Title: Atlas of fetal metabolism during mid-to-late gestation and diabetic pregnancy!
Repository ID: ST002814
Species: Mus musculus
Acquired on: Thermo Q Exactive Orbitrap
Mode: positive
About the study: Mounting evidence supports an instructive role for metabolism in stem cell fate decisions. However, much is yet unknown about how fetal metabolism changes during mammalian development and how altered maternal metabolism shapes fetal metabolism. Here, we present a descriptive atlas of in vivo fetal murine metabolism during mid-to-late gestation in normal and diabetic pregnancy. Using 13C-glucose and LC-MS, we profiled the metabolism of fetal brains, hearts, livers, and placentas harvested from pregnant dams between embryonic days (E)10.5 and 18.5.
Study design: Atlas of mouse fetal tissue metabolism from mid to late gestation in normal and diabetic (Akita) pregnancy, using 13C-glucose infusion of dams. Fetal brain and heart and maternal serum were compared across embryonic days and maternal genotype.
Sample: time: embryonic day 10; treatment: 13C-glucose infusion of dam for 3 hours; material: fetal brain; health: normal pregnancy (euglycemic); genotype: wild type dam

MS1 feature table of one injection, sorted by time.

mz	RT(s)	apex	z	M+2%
128.0819	908	3.5e3	-	-
373.9442	911	1.1e4	-	-
419.9141	911	5.6e3	-	-
197.0167	915	6.0e4	-	-
198.0008	915	3.2e4	-	-
378.8998	915	1.4e4	-	-
269.0039	915	8.3e3	-	-
257.9669	915	6.6e3	-	-
223.9798	915	5.4e3	-	-
258.1563	915	5.2e3	-	-
116.0021	915	5.1e3	-	-
156.0026	915	5.1e3	-	-
313.9542	915	4.8e3	-	-
219.9709	915	4.5e3	-	-
96.9577	918	1.5e4	-	-
352.9707	918	6.0e3	-	-
220.9191	918	5.9e3	-	-
203.9934	918	4.8e3	-	-
335.9063	918	3.5e3	-	-
212.1276	922	4.9e4	-	-
174.0008	922	1.5e4	-	-
277.9570	922	9.7e3	-	-
212.1179	922	9.0e3	-	-
247.9824	922	8.5e3	-	-
257.1529	925	5.3e4	-	-
284.1962	925	2.7e4	-	-
223.9858	925	5.4e3	-	-
102.0133	925	5.2e3	-	-
168.0436	925	4.4e3	-	-
297.9595	929	2.8e4	-	-
351.9366	929	2.6e4	1	-
173.0168	929	1.4e4	-	-
274.9434	929	1.3e4	-	-
162.0704	929	8.8e3	-	-
136.9462	929	5.8e3	-	-
437.8984	929	5.7e3	-	-
199.9797	929	5.6e3	-	-
259.9622	929	5.2e3	-	-
144.1382	929	4.2e3	-	-
450.0094	929	3.9e3	-	-
273.9595	932	4.2e4	-	-
215.9732	932	9.5e3	-	-
216.0478	932	7.8e3	-	-
178.9028	932	6.0e3	-	-
235.9774	932	4.7e3	-	-
180.0026	932	4.5e3	-	-
174.1488	932	4.0e3	-	-
122.0064	936	4.2e4	-	-
202.0684	936	1.8e4	-	-
199.9959	936	1.2e4	-	-
452.8799	936	8.4e3	-	-
171.1726	936	5.6e3	-	-
337.9399	936	5.0e3	-	-
196.1176	936	4.2e3	-	-
167.0467	936	3.9e3	-	-
462.1454	936	3.7e3	-	-
198.0165	936	3.7e3	-	-
177.0858	936	3.4e3	-	-
212.0597	939	4.7e4	-	-
209.0687	939	3.2e4	-	-
219.9826	939	3.0e4	-	-
418.8923	939	2.1e4	-	-
212.1144	939	1.0e4	-	-
300.9223	939	1.0e4	-	-
194.0980	939	4.1e3	-	-
154.0861	939	3.4e3	-	-
374.9025	943	2.5e4	-	-
178.9685	943	7.0e3	-	-
356.0051	943	6.2e3	-	-
140.9590	943	6.0e3	-	-
179.0103	943	5.9e3	-	-
335.1569	943	5.9e3	-	-
299.9558	943	5.1e3	-	-
171.0532	943	4.5e3	-	-
162.0452	943	3.8e3	-	-
203.0525	943	3.6e3	-	-
161.9986	946	6.1e3	-	-
340.0283	946	4.7e3	-	-
218.9357	946	3.7e3	-	-
258.9281	950	3.9e3	-	-
162.9289	953	4.7e4	-	-
195.9826	953	2.6e4	-	-
196.9667	953	8.0e3	-	-
215.0761	953	6.7e3	-	-
222.9460	953	6.5e3	-	-
92.0710	953	4.2e3	-	-
116.0821	957	6.7e4	-	-
120.9724	957	5.1e4	-	-
203.9555	957	4.3e4	-	-
296.9255	957	2.3e4	-	-
340.9150	957	2.1e4	-	-
136.9497	957	2.1e4	-	-
218.8952	957	1.2e4	-	-
384.9045	957	8.5e3	-	-
261.9455	957	7.5e3	-	-
260.9117	957	7.0e3	-	-
438.8397	957	6.5e3	-	-
122.9699	957	6.5e3	-	-
240.9183	957	6.0e3	-	-
198.9616	957	5.9e3	-	-
